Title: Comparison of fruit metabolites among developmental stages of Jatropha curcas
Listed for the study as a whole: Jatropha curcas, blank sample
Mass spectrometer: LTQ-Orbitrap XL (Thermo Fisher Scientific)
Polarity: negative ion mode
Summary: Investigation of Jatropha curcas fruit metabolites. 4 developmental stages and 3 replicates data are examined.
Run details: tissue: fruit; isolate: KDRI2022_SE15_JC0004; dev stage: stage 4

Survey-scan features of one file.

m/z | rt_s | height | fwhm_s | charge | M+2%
113.024 | 2807 | 8.0e4 | 55 | - | -
1045.614 | 2807 | 7.5e4 | 26 | 1 | -
297.152 | 2812 | 1.3e5 | 21 | - | -
992.684 | 2821 | 1.0e5 | 58 | - | -
164.950 | 2825 | 4.2e5 | 776 | - | -
594.961 | 2825 | 8.0e4 | 30 | - | -
577.457 | 2828 | 7.5e4 | 14 | - | -
222.956 | 2839 | 5.3e5 | 210 | - | -
679.557 | 2839 | 7.8e4 | 16 | - | -
564.329 | 2848 | 1.1e5 | 44 | - | -
199.092 | 2848 | 8.1e4 | 101 | - | -
698.213 | 2849 | 5.0e5 | 853 | - | -
577.469 | 2853 | 7.3e4 | 27 | - | -
444.921 | 2869 | 8.1e4 | 53 | - | -
199.093 | 2876 | 7.5e4 | 19 | - | -
435.250 | 2890 | 7.4e4 | 55 | - | -
715.220 | 2892 | 9.3e4 | 212 | 1 | -
133.014 | 2902 | 1.1e5 | 111 | - | -
432.222 | 2904 | 1.8e5 | 39 | - | -
780.327 | 2906 | 1.4e5 | 37 | 1 | -
699.216 | 2908 | 1.0e5 | 145 | - | -
962.495 | 2909 | 2.8e5 | 931 | - | -
740.530 | 2909 | 7.4e4 | 78 | - | -
719.191 | 2911 | 2.2e5 | 344 | - | -
867.290 | 2911 | 1.0e5 | 131 | - | -
199.090 | 2925 | 7.4e4 | 83 | - | -
892.313 | 2934 | 7.5e4 | 42 | - | -
311.168 | 2948 | 5.5e5 | 23 | 1 | -
697.479 | 2955 | 9.0e4 | 88 | - | -
555.282 | 2964 | 4.6e5 | 21 | 1 | -
1139.498 | 2978 | 7.7e4 | 19 | - | -
279.163 | 2978 | 7.6e4 | 23 | - | -
951.751 | 2980 | 1.7e5 | 18 | 1 | -
1025.770 | 2982 | 8.1e4 | 21 | 1 | -
865.294 | 2987 | 3.3e5 | 218 | - | -
963.499 | 2991 | 1.6e5 | 288 | - | -
613.226 | 2993 | 9.8e4 | 204 | - | -
1393.113 | 2994 | 8.1e4 | 89 | - | -
866.298 | 2998 | 1.3e5 | 147 | - | -
133.014 | 3012 | 1.0e5 | 41 | - | -
623.274 | 3019 | 1.4e5 | 169 | - | -
439.282 | 3021 | 2.5e5 | 30 | 1 | -
678.396 | 3021 | 1.2e5 | 16 | - | -
453.269 | 3023 | 2.0e5 | 34 | - | -
513.301 | 3023 | 1.3e5 | 29 | - | -
449.311 | 3023 | 1.1e5 | 36 | - | -
549.256 | 3023 | 9.7e4 | 20 | 1 | 63
325.183 | 3023 | 7.5e4 | 21 | - | -
625.271 | 3025 | 1.0e5 | 43 | - | -
1392.110 | 3025 | 8.8e4 | 52 | - | -
495.344 | 3025 | 8.8e4 | 23 | - | -
441.279 | 3026 | 9.9e4 | 25 | - | -
443.241 | 3039 | 1.6e5 | 114 | - | -
681.539 | 3043 | 9.5e4 | 20 | - | -
199.089 | 3048 | 8.2e4 | 41 | - | -
756.372 | 3052 | 1.1e5 | 111 | - | -
322.122 | 3055 | 2.1e5 | 919 | - | -
445.238 | 3057 | 8.1e4 | 23 | - | -
863.555 | 3066 | 8.0e4 | 43 | - | -
133.014 | 3073 | 9.2e4 | 134 | - | -
927.285 | 3077 | 8.5e4 | 54 | - | -
720.195 | 3077 | 8.1e4 | 40 | - | -
995.778 | 3082 | 1.5e5 | 16 | 1 | -
1069.795 | 3084 | 8.0e4 | 18 | 1 | -
723.552 | 3091 | 4.8e5 | 155 | - | -
754.565 | 3091 | 3.1e5 | 429 | - | -
1181.434 | 3091 | 1.2e5 | 31 | - | -
199.090 | 3091 | 8.3e4 | 38 | - | -
801.529 | 3100 | 8.3e4 | 55 | - | -
825.585 | 3104 | 2.8e5 | 387 | 1 | 46
1321.128 | 3104 | 8.2e4 | 183 | - | -
779.587 | 3107 | 3.1e5 | 257 | - | -
311.168 | 3107 | 2.5e5 | 31 | - | -
778.585 | 3113 | 6.0e5 | 346 | - | -
1035.835 | 3115 | 2.3e5 | 136 | - | -
724.555 | 3116 | 2.3e5 | 105 | - | -
753.579 | 3120 | 1.1e5 | 135 | - | -
852.603 | 3124 | 1.2e5 | 98 | - | -
885.551 | 3124 | 1.0e5 | 64 | - | -
573.322 | 3124 | 8.1e4 | 29 | - | -
753.562 | 3126 | 7.0e5 | 424 | - | -
199.088 | 3127 | 7.4e4 | 16 | - | -
1036.838 | 3133 | 1.8e5 | 96 | - | -
1110.857 | 3133 | 8.0e4 | 67 | - | -
398.229 | 3146 | 9.3e4 | 18 | - | -
397.225 | 3151 | 5.2e5 | 22 | - | -
1180.433 | 3151 | 3.5e5 | 604 | - | -
1350.124 | 3153 | 1.1e5 | 287 | 1 | -
199.090 | 3153 | 8.2e4 | 15 | - | -
690.574 | 3155 | 1.1e5 | 31 | - | -
1109.854 | 3156 | 1.0e5 | 29 | - | -
935.558 | 3158 | 7.2e5 | 372 | 1 | 71
865.531 | 3160 | 1.7e5 | 327 | - | -
821.561 | 3160 | 1.4e5 | 313 | - | -
780.563 | 3164 | 1.8e5 | 302 | - | -
495.345 | 3164 | 8.2e4 | 18 | - | -
993.689 | 3175 | 1.3e5 | 18 | - | -
1066.703 | 3184 | 3.8e5 | 342 | - | -
1068.656 | 3186 | 1.3e5 | 247 | - | -
199.092 | 3187 | 8.1e4 | 18 | - | -
717.597 | 3187 | 7.5e4 | 47 | - | -
133.014 | 3193 | 8.5e4 | 122 | - | -
1010.579 | 3195 | 9.8e4 | 31 | - | -
780.593 | 3200 | 8.2e4 | 98 | - | -
1285.151 | 3207 | 9.1e4 | 109 | - | -
441.251 | 3209 | 1.6e5 | 27 | - | -
641.554 | 3209 | 7.9e4 | 78 | - | -
199.093 | 3211 | 7.5e4 | 22 | - | -
705.540 | 3215 | 9.1e4 | 25 | - | -
755.524 | 3222 | 8.4e4 | 105 | - | -
1284.148 | 3231 | 8.8e4 | 22 | - | -
1138.716 | 3242 | 2.1e5 | 338 | - | -
866.535 | 3247 | 1.1e5 | 276 | - | -
1422.138 | 3256 | 1.2e5 | 134 | - | -
199.103 | 3264 | 7.4e4 | 47 | - | -
935.756 | 3269 | 8.6e4 | 38 | 1 | -
294.182 | 3273 | 1.0e5 | 42 | - | -
1198.683 | 3273 | 9.9e4 | 269 | - | -
1069.659 | 3278 | 1.2e5 | 73 | - | -
992.686 | 3280 | 5.8e5 | 406 | - | -
1037.815 | 3280 | 8.6e4 | 24 | 1 | -
199.103 | 3287 | 7.4e4 | 29 | - | -
993.679 | 3289 | 1.9e5 | 372 | 1 | -
990.833 | 3300 | 9.1e4 | 187 | - | -
1067.699 | 3302 | 1.6e5 | 340 | - | -
1424.141 | 3302 | 8.8e4 | 44 | - | -
1349.122 | 3304 | 1.8e5 | 284 | - | -
725.547 | 3306 | 8.2e4 | 96 | - | -
1320.125 | 3322 | 7.4e4 | 11 | - | -
989.831 | 3326 | 1.3e5 | 234 | - | -
1303.966 | 3331 | 2.3e5 | 282 | - | -
1360.172 | 3335 | 9.3e4 | 29 | - | -
1304.968 | 3340 | 1.3e5 | 247 | - | -
199.109 | 3340 | 7.6e4 | 25 | - | -
1125.667 | 3356 | 9.4e4 | 162 | - | -
903.562 | 3369 | 7.4e4 | 60 | - | -
1348.120 | 3371 | 1.9e5 | 274 | - | -
1302.963 | 3378 | 2.2e5 | 285 | - | -
1140.720 | 3378 | 9.9e4 | 138 | 1 | -
1142.675 | 3380 | 7.7e4 | 127 | - | -
939.564 | 3391 | 1.0e5 | 25 | - | -
779.560 | 3395 | 3.4e5 | 294 | - | -
829.543 | 3396 | 9.8e4 | 153 | - | -
1199.686 | 3402 | 1.2e5 | 53 | - | -
1423.141 | 3402 | 1.2e5 | 207 | - | -
1124.664 | 3402 | 1.1e5 | 256 | - | -
1139.719 | 3404 | 1.8e5 | 324 | - | -
835.613 | 3415 | 6.6e5 | 7 | - | -
